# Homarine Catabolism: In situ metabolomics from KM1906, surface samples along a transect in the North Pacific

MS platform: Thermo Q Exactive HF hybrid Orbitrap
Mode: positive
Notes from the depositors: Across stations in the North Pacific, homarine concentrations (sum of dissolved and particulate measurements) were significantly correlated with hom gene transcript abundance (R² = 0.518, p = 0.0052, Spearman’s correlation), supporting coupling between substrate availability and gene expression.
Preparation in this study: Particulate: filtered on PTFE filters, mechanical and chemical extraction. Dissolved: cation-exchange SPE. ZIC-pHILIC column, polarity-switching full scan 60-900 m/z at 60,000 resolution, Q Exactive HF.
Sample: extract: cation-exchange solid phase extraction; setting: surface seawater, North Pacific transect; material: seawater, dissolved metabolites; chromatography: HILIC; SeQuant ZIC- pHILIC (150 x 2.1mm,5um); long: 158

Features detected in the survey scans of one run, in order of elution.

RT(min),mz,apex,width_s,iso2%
0.14,88.096,7.0e4,8,-
0.14,112.112,4.6e4,6,-
0.14,112.089,4.3e4,6,-
0.14,74.131,4.2e4,7,-
0.14,95.019,3.5e4,18,-
0.15,436.178,5.5e4,5,-
0.15,365.104,5.4e4,7,-
0.15,136.112,4.1e4,6,-
0.15,159.121,4.0e4,6,-
0.15,74.263,3.0e4,5,-
0.15,153.139,2.3e4,10,-
0.17,358.202,6.5e4,58,-
0.17,408.146,6.0e4,7,-
0.17,312.230,5.9e4,10,-
0.17,410.162,5.8e4,7,-
0.17,289.249,4.2e4,13,-
0.17,66.035,3.8e4,11,-
0.17,106.066,3.6e4,40,-
0.17,120.081,3.5e4,14,-
0.17,122.060,3.2e4,34,-
0.17,382.131,2.8e4,15,-
0.18,436.343,6.2e4,89,-
0.18,95.069,3.8e4,16,-
0.18,388.212,3.4e4,21,-
0.18,149.014,2.5e4,10,-
0.18,381.384,1.9e4,8,-
0.20,708.513,4.8e4,67,-
0.20,536.167,3.3e4,5,-
0.21,319.055,2.7e4,19,-
0.21,141.047,2.0e4,17,-
0.21,104.037,1.5e4,6,-
0.23,216.095,4.3e4,10,-
0.23,105.045,2.7e4,6,-
0.23,191.111,1.8e4,7,-
0.23,314.149,1.7e4,5,-
0.26,342.108,6.3e4,84,-
0.26,195.088,3.4e4,71,-
0.26,428.276,2.6e4,21,-
0.26,113.071,2.4e4,45,-
0.26,156.102,1.9e4,52,-
0.28,152.128,2.7e4,15,-
0.28,196.081,2.1e4,40,-
0.28,181.015,1.9e4,26,-
0.28,208.935,1.9e4,11,-
0.28,382.083,1.8e4,28,-
0.29,358.234,2.3e4,14,-
0.29,268.155,1.7e4,37,-
0.29,160.023,1.5e4,7,-
0.29,228.123,1.5e4,8,-
0.31,141.113,7.2e4,15,-
0.31,359.205,1.9e4,18,-
0.31,202.144,1.8e4,9,-
0.31,230.917,1.7e4,11,-
0.31,437.346,1.7e4,16,-
0.31,208.170,1.6e4,36,-
0.31,133.064,1.5e4,11,-
0.32,207.018,3.3e4,16,-
0.32,131.163,2.5e4,26,-
0.32,182.023,1.6e4,27,-
0.34,156.991,2.5e4,60,-
0.34,79.022,1.7e4,6,-
0.39,131.107,1.8e4,40,-
0.39,399.395,1.5e4,21,-
0.40,141.113,6.0e4,4,-
0.40,183.030,2.3e4,44,-
0.40,460.270,1.8e4,25,-
0.40,416.374,1.6e4,15,-
0.40,239.149,1.4e4,10,-
0.42,478.866,2.3e4,24,-
0.42,227.364,2.1e4,19,-
0.42,382.877,1.8e4,14,-
0.43,537.167,1.7e4,13,-
0.43,218.212,1.6e4,64,-
0.45,209.013,1.9e4,16,-
0.50,249.185,1.6e4,18,-
0.51,134.097,2.6e4,14,-
0.51,110.072,2.6e4,26,-
0.51,325.081,2.2e4,20,-
0.51,261.144,2.1e4,24,-
0.51,302.306,2.0e4,19,-
0.51,188.128,1.7e4,21,-
0.51,230.065,1.6e4,11,-
0.51,127.112,1.6e4,7,-
0.51,153.077,1.5e4,15,-
0.51,287.179,1.5e4,7,-
0.53,96.056,4.4e4,18,-
0.53,144.081,3.3e4,22,-
0.53,107.061,3.0e4,24,-
0.53,120.056,3.0e4,11,-
0.53,82.066,2.2e4,11,-
0.53,172.170,1.7e4,23,-
0.55,69.045,3.9e4,10,-
0.55,112.087,2.2e4,59,-
0.55,85.052,2.2e4,21,-
0.55,125.082,1.7e4,40,-
0.55,159.092,1.5e4,8,-
0.56,104.108,1.9e4,66,-
0.56,422.870,1.9e4,33,-
0.58,213.065,2.3e4,26,-
0.58,371.328,1.9e4,23,-
0.58,137.057,1.8e4,9,-
0.58,227.359,1.6e4,8,-
0.58,129.091,1.6e4,19,-
0.58,124.040,1.6e4,10,-
0.58,136.062,1.5e4,4,-
0.58,124.076,1.5e4,35,-
0.58,93.071,1.5e4,30,-
0.59,141.114,6.4e4,12,-
0.59,343.296,4.5e4,89,-
0.59,123.056,2.2e4,33,-
0.59,117.066,1.9e4,57,-
0.59,70.041,1.8e4,8,-
0.59,147.081,1.8e4,57,-
0.59,166.975,1.7e4,63,-
0.59,97.051,1.7e4,18,-
0.59,228.123,1.6e4,6,-
0.59,181.163,1.5e4,13,-
0.61,77.039,3.3e4,10,-
0.61,158.097,3.2e4,36,-
0.61,142.996,1.8e4,21,-
0.61,65.027,1.4e4,9,-
0.63,105.045,3.9e4,77,-
0.64,106.053,2.5e4,59,-
0.64,116.053,2.3e4,79,-
0.64,126.066,1.7e4,5,-
0.66,399.892,1.8e4,84,-
0.66,438.380,1.5e4,40,-
0.67,198.128,2.5e4,90,-
0.67,302.306,1.9e4,28,-
0.67,139.076,1.5e4,31,-
0.69,166.144,2.2e4,48,-
0.69,243.207,2.0e4,75,-
0.69,383.115,2.0e4,48,-
0.69,141.984,1.7e4,28,-
0.69,153.128,1.6e4,65,-
0.69,249.185,1.6e4,11,-
0.69,188.128,1.6e4,30,-
0.71,314.148,2.8e4,45,-
0.71,227.355,1.9e4,8,-
0.72,141.114,7.0e4,10,-
0.72,148.112,3.4e4,34,-
0.72,332.280,1.9e4,14,-
0.72,142.142,1.6e4,10,-
0.74,537.167,1.7e4,11,-
0.74,464.374,1.7e4,10,-
0.74,275.278,1.6e4,12,-
0.77,256.059,2.4e4,82,-
0.77,246.243,1.9e4,37,-
0.79,189.149,1.7e4,10,-
0.79,306.182,1.6e4,35,-
0.79,270.038,1.6e4,10,-
0.79,180.102,1.5e4,33,-
0.80,105.074,4.5e4,45,-
0.80,255.075,3.5e4,74,-
0.80,338.057,2.7e4,67,-
0.80,225.135,2.2e4,36,-
0.80,262.238,1.7e4,32,-
0.80,105.070,1.7e4,12,-
0.80,355.369,1.6e4,4,-
0.80,171.102,1.5e4,22,-
0.82,141.114,7.2e4,8,-
0.82,184.038,3.0e4,26,-
0.82,72.045,1.7e4,47,-
0.82,138.055,1.6e4,19,-
0.82,381.384,1.5e4,13,-
0.82,420.333,1.5e4,46,-
0.83,339.088,2.7e4,83,-
0.83,263.042,1.5e4,27,-
0.85,141.984,1.5e4,5,-
0.85,437.346,1.5e4,45,-
0.88,193.095,1.6e4,28,-
0.88,105.070,1.5e4,12,-
0.90,227.350,1.9e4,13,-
0.91,416.374,1.7e4,54,-
0.91,216.067,1.6e4,8,-
0.91,268.155,1.5e4,27,-
0.93,71.050,2.0e4,13,-
0.95,101.116,1.5e4,11,-
0.99,252.025,1.5e4,11,-
1.01,211.108,2.4e4,39,-
1.01,227.201,2.2e4,51,-
1.01,371.327,1.9e4,46,-
1.01,264.160,1.6e4,38,-
1.01,318.301,1.6e4,42,-
1.01,399.395,1.6e4,6,-
1.03,243.055,3.5e4,61,-
1.03,126.066,1.8e4,44,-
1.03,88.022,1.8e4,19,-
1.04,141.114,6.3e4,4,-
1.04,384.146,2.4e4,52,-
1.04,425.267,2.0e4,36,-
1.04,227.345,1.8e4,12,-
1.04,209.154,1.6e4,7,-
1.06,164.107,1.5e4,11,-
1.06,306.181,1.5e4,18,-
1.09,97.992,2.1e4,45,-
1.09,65.027,1.5e4,19,-
1.13,141.114,7.2e4,6,-
1.13,78.956,1.6e4,48,-
1.13,258.086,1.6e4,16,-
1.15,363.088,2.1e4,23,-
1.15,166.050,1.6e4,65,-
1.17,381.384,1.6e4,25,-
1.18,105.070,1.5e4,7,-
1.20,141.113,6.3e4,6,-
1.20,227.340,1.7e4,9,-
1.20,198.149,1.6e4,31,-
1.20,288.253,1.5e4,29,-
1.20,193.095,1.5e4,11,-
1.21,144.928,4.1e4,22,-
1.25,99.100,1.7e4,7,-
1.26,69.045,3.9e4,15,-
1.26,261.144,2.1e4,5,-
1.28,96.056,5.5e4,13,-
1.28,107.061,4.4e4,9,-
1.28,120.056,4.1e4,15,-
1.28,84.058,3.4e4,59,-
1.28,144.081,3.3e4,9,-
1.28,111.067,3.1e4,11,-
1.28,84.056,3.0e4,15,-
1.28,123.056,2.6e4,27,-
1.28,113.046,2.0e4,11,-
1.28,227.337,1.9e4,15,-
1.29,70.041,2.0e4,13,-
1.29,136.062,1.5e4,47,-
1.31,126.075,1.9e4,79,-
1.31,322.911,1.6e4,54,-
1.31,124.040,1.6e4,5,-
1.31,213.065,1.5e4,24,-
1.33,110.072,2.7e4,18,-
1.33,278.903,1.8e4,44,-
1.33,208.170,1.7e4,44,-
1.33,196.081,1.5e4,9,-
1.34,158.097,3.1e4,29,-
1.34,108.045,1.8e4,18,-
1.36,318.028,3.3e4,81,-
1.36,199.049,2.6e4,42,-
1.36,383.115,1.6e4,13,-
1.36,262.238,1.5e4,34,-
1.37,312.041,2.2e4,20,-
1.37,60.058,1.5e4,12,-
1.39,212.033,3.2e4,82,-
1.39,355.369,2.2e4,37,-
1.39,193.095,1.6e4,15,-
1.39,157.097,1.5e4,20,-
1.41,438.380,2.1e4,8,-
1.41,304.249,2.1e4,85,-
1.41,99.100,2.1e4,8,-
1.41,154.086,2.0e4,24,-
1.41,164.107,1.7e4,10,-
1.41,168.123,1.6e4,10,-
1.42,554.177,5.8e4,6,-
1.42,628.195,4.9e4,6,-
1.42,702.215,3.1e4,6,-
1.42,206.140,2.7e4,68,-
1.42,385.948,2.2e4,4,-
1.42,776.233,2.1e4,8,-
1.42,630.194,1.8e4,4,-
1.42,367.998,1.7e4,6,-
1.44,480.158,3.8e4,9,-
1.44,391.074,3.5e4,8,-
1.44,394.353,1.6e4,62,-
1.44,189.149,1.6e4,40,-
1.44,275.278,1.5e4,38,-
1.45,389.112,3.9e4,7,-
1.45,371.102,2.8e4,7,-
1.45,703.215,2.6e4,6,-
1.45,112.112,1.5e4,16,-
1.47,463.131,2.3e4,8,-
1.47,406.139,2.0e4,4,-
1.47,251.985,1.7e4,9,-
1.47,154.123,1.5e4,11,-
1.49,251.991,4.0e4,57,-
1.49,223.064,3.5e4,10,-
1.49,151.097,2.2e4,20,-
1.49,256.166,2.1e4,34,-
1.50,297.083,2.2e4,9,-
1.52,399.109,2.6e4,16,-
1.52,488.302,2.5e4,7,-
1.52,384.146,1.9e4,19,-
1.52,382.877,1.8e4,59,-
1.52,260.164,1.7e4,6,-
1.53,364.197,3.7e4,8,-
1.53,319.139,3.2e4,10,-
1.53,473.266,3.2e4,10,-
1.53,401.888,1.7e4,70,-
1.55,322.187,2.5e4,9,-
1.55,294.155,2.4e4,5,-
1.55,227.331,2.0e4,11,-
1.55,281.139,1.5e4,8,-
1.56,280.176,3.9e4,12,-
1.56,239.164,3.5e4,9,-
1.56,185.154,3.2e4,15,-
1.56,268.155,2.4e4,8,-
1.56,332.186,2.3e4,50,-
1.56,308.207,2.1e4,7,-
1.56,404.207,1.6e4,4,-
1.58,294.952,7.7e4,48,-
1.58,213.149,4.4e4,9,-
1.58,328.223,4.2e4,7,-
1.58,293.196,2.7e4,7,-
1.58,228.105,2.5e4,9,-
1.58,277.129,2.1e4,8,-
1.58,328.101,1.5e4,5,-
1.60,195.138,5.8e4,13,-
1.60,250.165,4.3e4,7,-
1.60,292.223,4.0e4,13,-
1.60,256.191,3.5e4,11,-
1.60,218.118,3.2e4,17,-
1.60,283.166,3.0e4,7,-
1.60,469.939,2.9e4,7,-
1.60,249.185,2.8e4,26,-
1.60,310.223,2.8e4,14,-
1.60,234.170,2.5e4,7,-
1.60,222.170,2.3e4,5,-
1.60,284.222,2.3e4,9,-
1.60,208.181,1.8e4,62,-
1.60,425.267,1.6e4,14,-
1.60,282.170,1.5e4,7,-
1.60,253.180,1.5e4,9,-
1.61,316.189,7.1e4,10,-
1.61,171.138,6.0e4,12,-
1.61,217.089,5.6e4,21,-
1.61,236.073,5.5e4,17,-
1.61,272.143,5.3e4,9,-
1.61,354.099,5.2e4,16,-
1.61,227.103,5.0e4,7,-
1.61,157.123,4.6e4,11,-
1.61,258.207,2.9e4,12,-
1.61,266.160,2.5e4,7,-
1.61,258.054,2.2e4,7,-
1.61,360.181,2.1e4,90,-
1.61,343.154,2.1e4,20,-
1.61,182.027,1.7e4,7,-
1.61,154.086,1.5e4,5,-
1.63,98.985,5.4e4,14,-
1.63,172.170,4.1e4,18,-
1.63,159.031,3.6e4,27,-
1.63,186.185,3.6e4,31,-
1.63,233.175,3.2e4,12,-
1.63,296.207,2.9e4,10,-
1.63,140.011,2.5e4,6,-
1.63,228.150,2.0e4,7,-
1.63,324.239,1.8e4,9,-
1.64,192.139,7.3e4,12,-
1.64,261.144,7.2e4,15,-
1.64,313.996,6.1e4,14,-
1.64,216.160,4.4e4,16,-
1.64,197.154,4.0e4,15,-
1.64,199.133,3.3e4,21,-
1.64,216.123,2.9e4,11,-
1.64,205.144,2.4e4,7,-
1.64,246.134,2.3e4,7,-
1.64,397.141,2.3e4,8,-
1.64,264.160,2.3e4,13,-
1.64,71.050,1.9e4,9,-
1.64,294.191,1.8e4,9,-
1.64,254.139,1.7e4,8,-
1.66,252.181,7.0e4,9,-
1.66,183.078,6.8e4,8,-
1.66,221.138,6.7e4,7,-
1.66,230.175,6.6e4,11,-
1.66,261.121,6.5e4,20,-
1.66,250.051,6.5e4,10,-
1.66,171.102,6.3e4,9,-
1.66,254.175,5.2e4,15,-
1.66,105.045,4.3e4,12,-
1.66,309.228,4.1e4,10,-
1.66,209.117,4.1e4,13,-
1.66,391.961,3.7e4,8,-
1.66,87.045,3.3e4,18,-
1.66,113.060,3.1e4,20,-
1.66,151.097,3.0e4,19,-
1.66,147.081,3.0e4,32,-
1.66,142.004,2.6e4,23,-
1.66,181.086,2.4e4,8,-
1.66,288.217,2.2e4,10,-
1.66,261.110,2.0e4,7,-
1.66,388.212,2.0e4,4,-
1.66,237.185,1.6e4,4,-
1.67,91.042,6.1e4,18,-
1.67,229.073,5.1e4,17,-
1.67,280.212,5.0e4,8,-
1.67,266.197,4.9e4,8,-
1.67,335.979,4.4e4,43,-
1.67,288.181,4.2e4,19,-
1.67,240.181,3.5e4,15,-
1.67,326.254,3.3e4,9,-
1.67,299.233,3.2e4,8,-
1.67,274.165,3.2e4,10,-
1.67,153.128,2.8e4,19,-
1.67,193.123,2.8e4,15,-
1.67,680.481,2.6e4,26,-
1.67,211.170,2.6e4,15,-
1.67,330.228,2.3e4,5,-
1.67,484.058,1.9e4,7,-
1.67,276.182,1.8e4,6,-
1.67,221.154,1.7e4,8,-
1.69,272.186,7.4e4,8,-
1.69,273.254,5.2e4,12,-
